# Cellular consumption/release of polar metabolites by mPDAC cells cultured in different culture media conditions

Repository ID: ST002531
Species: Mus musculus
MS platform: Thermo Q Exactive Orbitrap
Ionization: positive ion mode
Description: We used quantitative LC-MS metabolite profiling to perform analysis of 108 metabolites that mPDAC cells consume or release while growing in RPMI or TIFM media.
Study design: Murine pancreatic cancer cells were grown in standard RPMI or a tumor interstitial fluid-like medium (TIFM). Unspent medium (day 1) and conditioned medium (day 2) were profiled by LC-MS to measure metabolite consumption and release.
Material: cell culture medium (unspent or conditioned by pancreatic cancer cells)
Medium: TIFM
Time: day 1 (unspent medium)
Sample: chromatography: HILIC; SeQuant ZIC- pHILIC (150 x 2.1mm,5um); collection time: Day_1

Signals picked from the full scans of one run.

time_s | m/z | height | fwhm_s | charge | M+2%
447 | 139.051 | 1.1e7 | 8 | 1 | -
447 | 190.108 | 5.6e6 | 86 | - | -
451 | 130.087 | 1.9e7 | 5 | - | -
452 | 163.081 | 2.4e6 | 11 | - | -
453 | 104.071 | 1.3e7 | 10 | - | -
456 | 261.091 | 1.0e6 | 12 | 1 | -
457 | 265.159 | 6.0e6 | 11 | - | -
457 | 136.107 | 1.4e6 | 14 | - | -
457 | 263.153 | 1.2e6 | 13 | - | -
458 | 131.090 | 2.2e6 | 14 | 1 | -
460 | 72.081 | 6.4e6 | 7 | 1 | -
462 | 118.087 | 1.3e8 | 13 | 1 | -
462 | 119.090 | 7.4e6 | 13 | 1 | -
462 | 171.113 | 7.1e6 | 163 | - | -
462 | 123.103 | 4.9e6 | 12 | - | -
462 | 159.113 | 2.4e6 | 12 | 1 | -
463 | 251.119 | 4.5e6 | 11 | - | -
464 | 72.081 | 6.4e6 | 10 | 1 | -
466 | 121.088 | 9.9e5 | 4 | - | -
471 | 121.088 | 2.8e7 | 4 | - | -
471 | 104.071 | 1.3e7 | 12 | - | -
472 | 70.065 | 1.7e6 | 5 | - | -
476 | 74.079 | 4.4e6 | 7 | - | -
476 | 116.064 | 1.1e6 | 12 | - | -
477 | 183.116 | 9.6e6 | 13 | - | -
477 | 116.066 | 2.9e6 | 6 | - | -
477 | 121.083 | 1.6e6 | 8 | - | -
478 | 116.083 | 1.5e6 | 6 | - | -
480 | 88.076 | 1.5e6 | 211 | 1 | -
481 | 116.071 | 5.3e8 | 13 | 1 | -
481 | 70.065 | 1.1e7 | 13 | 1 | -
481 | 120.084 | 8.8e6 | 13 | - | -
482 | 121.088 | 2.9e8 | 13 | 1 | -
482 | 74.079 | 4.7e6 | 12 | - | -
482 | 231.135 | 3.8e6 | 9 | 1 | -
482 | 236.151 | 3.7e6 | 9 | 1 | -
482 | 327.159 | 1.3e6 | 13 | - | -
483 | 122.082 | 1.4e7 | 17 | 1 | -
483 | 157.098 | 3.5e6 | 17 | 1 | -
483 | 117.068 | 1.7e6 | 13 | 1 | -
483 | 116.077 | 1.6e6 | 12 | - | -
483 | 116.081 | 1.0e6 | 8 | - | -
483 | 198.090 | 9.9e5 | 13 | - | -
485 | 116.068 | 2.2e6 | 6 | - | -
487 | 438.228 | 1.3e6 | 9 | - | -
487 | 197.151 | 1.3e6 | 14 | - | -
488 | 189.124 | 5.2e6 | 13 | - | -
490 | 345.146 | 2.2e7 | 12 | 1 | 2
490 | 340.191 | 8.9e6 | 11 | 1 | 2
490 | 344.151 | 4.7e6 | 12 | - | -
490 | 323.164 | 2.7e6 | 11 | - | -
490 | 510.218 | 2.3e6 | 11 | - | -
490 | 194.085 | 1.7e6 | 25 | 1 | 5
490 | 509.222 | 1.1e6 | 11 | - | -
490 | 361.120 | 1.1e6 | 11 | - | -
491 | 212.096 | 3.3e7 | 50 | 1 | 4
491 | 339.195 | 2.0e6 | 11 | - | -
491 | 158.093 | 1.8e6 | 13 | - | -
491 | 504.239 | 9.9e5 | 9 | 1 | -
492 | 180.075 | 4.1e7 | 14 | - | -
492 | 182.082 | 3.8e7 | 14 | 1 | -
492 | 105.043 | 2.8e6 | 16 | 1 | -
492 | 221.102 | 2.1e6 | 14 | - | -
492 | 279.094 | 1.9e6 | 19 | - | -
492 | 155.093 | 1.5e6 | 21 | - | -
492 | 175.120 | 1.2e6 | 13 | - | -
492 | 179.072 | 1.1e6 | 16 | - | -
494 | 136.076 | 4.2e6 | 13 | 1 | -
494 | 191.112 | 1.1e6 | 15 | - | -
495 | 234.078 | 4.2e6 | 18 | - | -
495 | 165.055 | 3.8e6 | 14 | 1 | -
496 | 104.071 | 1.6e7 | 15 | - | -
496 | 284.049 | 2.2e6 | 20 | - | -
507 | 162.133 | 3.7e6 | 7 | - | -
507 | 162.095 | 3.5e6 | 6 | - | -
507 | 162.102 | 1.3e6 | 12 | - | -
508 | 163.110 | 3.3e6 | 11 | - | -
509 | 162.113 | 9.8e8 | 13 | 1 | 1
513 | 162.122 | 3.3e6 | 13 | - | -
515 | 144.102 | 6.0e6 | 12 | 1 | -
515 | 399.177 | 1.2e6 | 14 | - | -
517 | 194.118 | 1.5e6 | 163 | 1 | -
517 | 385.130 | 1.3e6 | 13 | 1 | -
521 | 171.071 | 1.9e7 | 13 | - | -
522 | 104.071 | 1.9e7 | 26 | 1 | -
522 | 166.054 | 9.0e6 | 12 | 1 | 4
522 | 108.084 | 1.4e6 | 13 | - | -
522 | 154.044 | 9.6e5 | 12 | - | -
526 | 104.071 | 1.9e7 | 13 | - | -
526 | 106.087 | 2.2e6 | 18 | 1 | -
528 | 235.121 | 1.6e6 | 12 | - | -
533 | 83.061 | 1.1e6 | 10 | - | -
535 | 90.055 | 1.6e6 | 5 | - | -
539 | 338.343 | 2.4e6 | 38 | - | -
539 | 276.197 | 1.6e6 | 34 | 1 | -
540 | 90.055 | 3.6e6 | 7 | 1 | -
545 | 122.074 | 2.7e6 | 6 | - | -
547 | 713.068 | 1.5e6 | 13 | 1 | 79
547 | 711.071 | 1.1e6 | 14 | 1 | -
553 | 180.108 | 3.0e6 | 17 | - | -
554 | 203.053 | 1.3e6 | 11 | - | -
556 | 148.118 | 2.4e7 | 12 | - | -
556 | 137.083 | 1.8e7 | 9 | - | -
556 | 130.108 | 4.2e6 | 9 | - | -
557 | 104.071 | 9.5e6 | 9 | - | -
557 | 190.108 | 2.6e6 | 14 | 1 | -
558 | 214.092 | 1.3e6 | 27 | 1 | -
559 | 102.055 | 2.7e6 | 11 | 1 | -
559 | 74.060 | 1.9e6 | 11 | - | -
559 | 156.072 | 9.6e5 | 7 | - | -
559 | 234.078 | 9.4e5 | 11 | - | -
560 | 120.066 | 9.1e7 | 11 | 1 | 19
560 | 124.079 | 6.4e6 | 11 | - | -
560 | 110.072 | 2.3e6 | 9 | - | -
560 | 115.088 | 1.5e6 | 9 | - | -
560 | 83.061 | 1.4e6 | 23 | - | -
560 | 198.098 | 1.1e6 | 17 | - | -
562 | 156.077 | 2.3e8 | 9 | 1 | -
562 | 162.097 | 6.9e7 | 9 | - | -
562 | 161.094 | 3.2e6 | 8 | - | -
562 | 178.059 | 1.5e6 | 8 | - | -
563 | 124.071 | 5.8e6 | 20 | - | -
563 | 336.088 | 2.3e6 | 9 | - | -
563 | 157.075 | 1.9e6 | 11 | - | -
564 | 132.036 | 1.7e6 | 6 | - | -
566 | 266.138 | 9.9e6 | 15 | - | -
566 | 132.100 | 6.0e6 | 20 | - | -
566 | 86.097 | 2.2e6 | 15 | - | -
566 | 188.447 | 1.9e6 | 9 | - | -
566 | 159.568 | 1.8e6 | 6 | - | -
566 | 361.088 | 1.2e6 | 7 | - | -
567 | 258.111 | 2.5e8 | 15 | 1 | 1
567 | 132.071 | 3.2e7 | 14 | - | -
567 | 132.069 | 1.4e7 | 14 | - | -
567 | 284.107 | 3.8e6 | 13 | - | -
567 | 83.061 | 1.6e6 | 7 | - | -
567 | 294.449 | 1.5e6 | 9 | - | -
569 | 280.093 | 5.8e6 | 15 | - | -
569 | 362.085 | 5.0e6 | 15 | - | -
569 | 586.853 | 1.4e6 | 6 | - | -
569 | 71.804 | 1.0e6 | 12 | - | -
570 | 132.082 | 5.0e7 | 20 | - | -
570 | 87.079 | 4.5e6 | 16 | - | -
570 | 424.008 | 3.9e6 | 13 | - | -
570 | 216.328 | 1.9e6 | 19 | - | -
570 | 350.419 | 1.9e6 | 20 | - | -
570 | 106.000 | 1.5e6 | 16 | - | -
570 | 301.950 | 1.4e6 | 15 | - | -
570 | 224.266 | 1.4e6 | 6 | - | -
570 | 245.196 | 1.3e6 | 20 | - | -
570 | 264.963 | 1.2e6 | 11 | - | -
570 | 90.458 | 1.1e6 | 15 | - | -
570 | 115.018 | 1.0e6 | 8 | - | -
571 | 132.081 | 5.0e7 | 14 | - | -
571 | 132.062 | 2.2e7 | 9 | - | -
571 | 132.090 | 9.8e6 | 19 | - | -
571 | 389.180 | 5.1e6 | 8 | - | -
571 | 72.056 | 4.9e6 | 13 | - | -
571 | 264.144 | 2.7e6 | 9 | - | -
571 | 159.570 | 2.4e6 | 11 | - | -
571 | 865.302 | 1.8e6 | 20 | - | -
571 | 221.040 | 1.6e6 | 18 | - | -
571 | 162.562 | 1.6e6 | 20 | - | -
571 | 121.901 | 1.5e6 | 16 | - | -
571 | 115.980 | 1.4e6 | 8 | - | -
571 | 119.329 | 1.4e6 | 16 | - | -
571 | 541.363 | 1.3e6 | 20 | - | -
571 | 97.534 | 1.3e6 | 20 | - | -
571 | 395.817 | 1.2e6 | 19 | - | -
571 | 506.439 | 1.2e6 | 12 | - | -
571 | 98.002 | 1.2e6 | 13 | - | -
571 | 98.822 | 1.1e6 | 11 | - | -
571 | 81.045 | 1.1e6 | 236 | - | -
571 | 98.840 | 1.0e6 | 11 | - | -
571 | 329.140 | 1.0e6 | 9 | - | -
572 | 263.147 | 7.2e7 | 12 | 1 | -
572 | 159.512 | 4.5e6 | 11 | - | -
572 | 192.272 | 1.7e6 | 15 | - | -
572 | 148.133 | 1.7e6 | 20 | - | -
572 | 85.222 | 1.5e6 | 13 | - | -
572 | 128.710 | 1.5e6 | 12 | - | -
572 | 211.764 | 1.5e6 | 19 | - | -
572 | 89.217 | 1.4e6 | 15 | - | -
572 | 205.904 | 1.4e6 | 8 | - | -
572 | 184.731 | 1.3e6 | 22 | - | -
572 | 256.782 | 1.3e6 | 20 | - | -
572 | 320.608 | 1.2e6 | 15 | - | -
572 | 85.261 | 1.2e6 | 15 | - | -
572 | 75.486 | 1.1e6 | 20 | - | -
572 | 93.019 | 1.1e6 | 11 | - | -
572 | 117.451 | 1.1e6 | 18 | - | -
572 | 86.032 | 1.1e6 | 19 | - | -
572 | 81.207 | 1.1e6 | 12 | - | -
572 | 73.611 | 1.1e6 | 15 | - | -
572 | 74.852 | 1.0e6 | 21 | - | -
572 | 74.235 | 1.0e6 | 11 | - | -
573 | 132.077 | 6.8e9 | 19 | 1 | -
573 | 133.080 | 3.0e8 | 19 | 1 | -
573 | 188.444 | 2.1e6 | 14 | - | -
573 | 92.482 | 1.8e6 | 18 | - | -
573 | 662.520 | 1.7e6 | 12 | - | -
573 | 437.021 | 1.6e6 | 16 | - | -
573 | 384.583 | 1.6e6 | 24 | - | -
573 | 312.402 | 1.4e6 | 19 | - | -
573 | 360.177 | 1.4e6 | 12 | - | -
573 | 94.785 | 1.3e6 | 13 | - | -
573 | 130.864 | 1.2e6 | 13 | - | -
573 | 85.199 | 1.2e6 | 14 | - | -
573 | 109.809 | 1.2e6 | 18 | - | -
573 | 115.988 | 1.0e6 | 9 | - | -
575 | 133.074 | 6.4e7 | 20 | 1 | -
575 | 753.779 | 2.7e6 | 14 | - | -
575 | 662.500 | 2.6e6 | 6 | - | -
575 | 469.813 | 2.1e6 | 15 | - | -
575 | 159.452 | 1.9e6 | 22 | - | -
575 | 865.332 | 1.9e6 | 16 | - | -
575 | 165.626 | 1.7e6 | 8 | - | -
575 | 411.560 | 1.5e6 | 14 | - | -
575 | 173.116 | 1.4e6 | 16 | - | -
575 | 250.887 | 1.4e6 | 12 | - | -
575 | 108.151 | 1.4e6 | 15 | - | -
575 | 232.650 | 1.4e6 | 19 | - | -
575 | 107.608 | 1.3e6 | 16 | - | -
575 | 115.618 | 1.3e6 | 19 | - | -
575 | 99.431 | 1.2e6 | 18 | - | -
575 | 86.420 | 1.1e6 | 20 | - | -
576 | 132.073 | 5.1e7 | 12 | - | -
576 | 132.092 | 1.6e7 | 7 | - | -
576 | 132.059 | 7.8e6 | 15 | - | -
576 | 294.445 | 2.0e6 | 13 | - | -
576 | 250.891 | 1.6e6 | 19 | - | -
576 | 168.776 | 1.6e6 | 19 | - | -
576 | 197.556 | 1.4e6 | 20 | - | -
576 | 98.819 | 1.3e6 | 11 | - | -
576 | 81.562 | 1.2e6 | 20 | - | -
576 | 85.190 | 1.2e6 | 8 | - | -
576 | 78.099 | 1.1e6 | 22 | - | -
577 | 90.055 | 7.3e7 | 12 | 1 | -
577 | 132.063 | 2.1e7 | 8 | - | -
577 | 132.094 | 9.8e6 | 21 | - | -
577 | 159.510 | 3.7e6 | 19 | - | -
577 | 464.211 | 2.0e6 | 8 | - | -
577 | 586.859 | 1.7e6 | 9 | - | -
577 | 523.456 | 1.6e6 | 21 | - | -
577 | 104.427 | 1.3e6 | 11 | - | -
578 | 132.103 | 2.9e6 | 14 | - | -
578 | 85.204 | 1.4e6 | 14 | - | -
578 | 224.284 | 1.4e6 | 8 | - | -
579 | 93.065 | 5.2e6 | 14 | - | -
580 | 92.482 | 1.0e6 | 14 | - | -
582 | 131.082 | 1.2e6 | 12 | - | -
584 | 157.080 | 2.2e6 | 11 | - | -
585 | 169.059 | 6.6e6 | 8 | - | -
585 | 132.061 | 3.3e6 | 7 | - | -
586 | 147.070 | 3.3e6 | 5 | - | -
586 | 174.076 | 2.2e6 | 7 | - | -
586 | 124.087 | 9.5e5 | 13 | - | -
586 | 129.066 | 9.4e5 | 6 | - | -
587 | 348.071 | 3.1e6 | 13 | - | -
587 | 101.071 | 2.1e6 | 14 | - | -
589 | 147.071 | 5.5e6 | 7 | - | -
589 | 130.045 | 1.8e6 | 4 | - | -
589 | 124.079 | 1.1e6 | 11 | - | -
590 | 134.081 | 4.5e6 | 9 | - | -
590 | 130.055 | 1.4e6 | 15 | - | -
590 | 335.016 | 1.0e6 | 8 | - | -
591 | 147.077 | 8.0e8 | 15 | 1 | 1
591 | 126.022 | 3.1e7 | 6 | - | -
591 | 151.090 | 9.2e6 | 14 | - | -
591 | 84.045 | 6.0e6 | 13 | - | -
591 | 154.098 | 1.8e6 | 16 | - | -
591 | 293.146 | 1.3e6 | 9 | - | -
591 | 638.053 | 1.2e6 | 12 | - | -
591 | 298.163 | 1.1e6 | 13 | - | -
591 | 180.087 | 9.5e5 | 12 | - | -
592 | 152.094 | 2.9e8 | 15 | - | -
592 | 130.050 | 2.7e8 | 16 | 1 | -
592 | 135.067 | 6.5e7 | 14 | - | -
592 | 171.077 | 1.1e7 | 17 | 1 | -
592 | 176.094 | 4.0e6 | 18 | - | -
592 | 134.064 | 2.2e6 | 15 | - | -
592 | 88.058 | 1.6e6 | 14 | - | -
592 | 110.027 | 1.2e6 | 14 | - | -
593 | 147.083 | 5.9e6 | 13 | - | -
593 | 153.091 | 2.2e6 | 13 | - | -
593 | 685.187 | 1.6e6 | 11 | - | -
593 | 147.087 | 1.4e6 | 13 | - | -
595 | 148.074 | 5.7e6 | 13 | - | -
595 | 254.041 | 1.3e6 | 13 | - | -
595 | 137.075 | 1.2e6 | 4 | - | -
595 | 147.058 | 1.2e6 | 14 | - | -
595 | 147.062 | 1.2e6 | 9 | - | -
596 | 126.022 | 4.4e7 | 9 | 1 | 6
596 | 251.037 | 2.4e6 | 14 | - | -
597 | 167.049 | 3.2e6 | 14 | - | -
597 | 146.053 | 2.1e6 | 9 | - | -
597 | 190.119 | 2.0e6 | 13 | - | -
598 | 129.026 | 1.6e7 | 14 | - | -
598 | 143.049 | 5.1e6 | 14 | - | -
599 | 147.095 | 1.3e6 | 15 | - | -
599 | 170.053 | 1.1e6 | 14 | - | -
600 | 133.061 | 1.3e7 | 11 | - | -
600 | 137.075 | 2.8e6 | 11 | - | -
602 | 182.132 | 4.2e6 | 12 | - | -
604 | 104.071 | 4.8e7 | 5 | - | -
604 | 132.073 | 1.9e6 | 8 | - | -
604 | 189.124 | 1.8e6 | 13 | - | -
604 | 460.195 | 1.1e6 | 11 | 1 | -
605 | 190.072 | 2.7e6 | 9 | 1 | -
605 | 93.065 | 1.7e6 | 13 | - | -
606 | 197.095 | 4.9e6 | 11 | - | -
610 | 227.115 | 1.5e6 | 17 | - | -
611 | 104.071 | 1.0e8 | 12 | 1 | -
611 | 108.084 | 7.6e6 | 12 | - | -
611 | 105.074 | 4.2e6 | 12 | 1 | 5
611 | 86.060 | 3.6e6 | 6 | 1 | -
612 | 87.044 | 3.9e6 | 12 | 1 | -
615 | 86.060 | 2.7e6 | 7 | - | -
617 | 109.060 | 1.5e7 | 9 | - | -
617 | 106.050 | 9.1e6 | 9 | - | -
617 | 308.092 | 1.3e6 | 13 | - | -
618 | 78.046 | 2.1e7 | 12 | - | -
618 | 228.100 | 1.0e6 | 13 | - | -
619 | 212.096 | 3.6e7 | 35 | 1 | 5
619 | 117.066 | 1.6e6 | 12 | - | -
621 | 76.040 | 2.1e7 | 8 | 1 | -
621 | 119.073 | 1.3e6 | 12 | - | -
622 | 76.040 | 2.2e7 | 8 | 1 | -
622 | 152.074 | 2.9e6 | 6 | - | -
622 | 184.095 | 1.2e6 | 12 | - | -
622 | 189.090 | 1.0e6 | 5 | - | -
622 | 184.108 | 9.8e5 | 13 | - | -
623 | 367.140 | 6.7e6 | 8 | 1 | -
623 | 194.085 | 1.4e6 | 33 | - | -
623 | 159.513 | 1.0e6 | 7 | - | -
623 | 263.051 | 9.6e5 | 11 | - | -
624 | 184.074 | 9.7e8 | 12 | 1 | 1
624 | 262.051 | 2.1e7 | 14 | 1 | 4
624 | 206.056 | 3.3e6 | 14 | - | -
624 | 83.061 | 1.4e6 | 106 | - | -
624 | 125.000 | 1.3e6 | 14 | - | -
624 | 395.162 | 1.1e6 | 12 | - | -
624 | 98.984 | 1.1e6 | 8 | - | -
625 | 118.061 | 2.0e7 | 14 | - | -
625 | 84.045 | 2.0e6 | 14 | - | -
626 | 148.061 | 2.2e8 | 13 | 1 | 1
626 | 153.078 | 1.6e8 | 14 | 1 | 1
626 | 184.082 | 7.8e6 | 12 | - | -
626 | 185.071 | 2.8e6 | 13 | - | -
626 | 184.100 | 1.8e6 | 11 | - | -
626 | 102.055 | 1.8e6 | 12 | - | -
626 | 184.051 | 1.8e6 | 9 | - | -
626 | 359.170 | 1.7e6 | 9 | 1 | -
626 | 159.515 | 1.0e6 | 14 | - | -
626 | 638.060 | 9.5e5 | 11 | - | -
628 | 152.074 | 5.2e6 | 11 | - | -
628 | 198.085 | 2.6e6 | 13 | - | -
628 | 184.063 | 2.4e6 | 11 | - | -
630 | 159.077 | 2.8e7 | 14 | 1 | -
630 | 271.142 | 3.5e6 | 13 | - | -
630 | 177.101 | 1.4e6 | 14 | - | -
631 | 176.103 | 1.3e8 | 14 | 1 | -
631 | 182.124 | 3.7e7 | 14 | - | -
631 | 165.097 | 7.3e6 | 14 | - | -
631 | 104.107 | 6.0e6 | 4 | - | -
631 | 181.120 | 1.7e6 | 13 | - | -
631 | 200.103 | 1.2e6 | 14 | - | -
631 | 113.071 | 1.0e6 | 14 | - | -
636 | 104.107 | 7.7e7 | 5 | 1 | -
636 | 162.077 | 8.7e6 | 12 | 1 | -
636 | 168.097 | 3.8e6 | 12 | - | -
638 | 138.059 | 3.6e7 | 12 | - | -
638 | 134.045 | 2.4e7 | 11 | 1 | 1
639 | 157.098 | 1.0e6 | 132 | - | -
642 | 281.138 | 1.1e6 | 12 | - | -
644 | 104.107 | 6.0e8 | 7 | - | -
644 | 88.076 | 1.7e6 | 63 | - | -
646 | 104.096 | 1.7e6 | 18 | - | -
648 | 212.044 | 1.0e7 | 11 | 1 | -
648 | 104.104 | 5.4e6 | 18 | - | -
648 | 276.120 | 2.6e6 | 11 | 1 | -
648 | 104.102 | 1.9e6 | 18 | - | -
648 | 234.026 | 1.1e6 | 14 | - | -
648 | 255.147 | 1.0e6 | 14 | - | -
649 | 104.099 | 9.5e5 | 8 | - | -
650 | 113.164 | 4.2e7 | 19 | 1 | -
650 | 88.076 | 2.0e6 | 143 | - | -
650 | 205.082 | 1.7e6 | 12 | - | -
650 | 212.106 | 1.1e6 | 12 | - | -
651 | 104.107 | 7.2e8 | 17 | 1 | -
651 | 105.104 | 2.4e6 | 20 | 1 | -
651 | 182.085 | 1.3e6 | 20 | - | -
654 | 104.092 | 1.4e6 | 12 | - | -
655 | 114.067 | 6.8e6 | 42 | - | -
655 | 104.111 | 6.2e6 | 14 | - | -
655 | 104.118 | 2.7e6 | 11 | - | -
655 | 104.122 | 1.1e6 | 6 | - | -
656 | 104.098 | 2.3e6 | 11 | - | -
662 | 122.071 | 1.9e6 | 13 | 1 | -
664 | 265.112 | 3.6e7 | 19 | 1 | 4
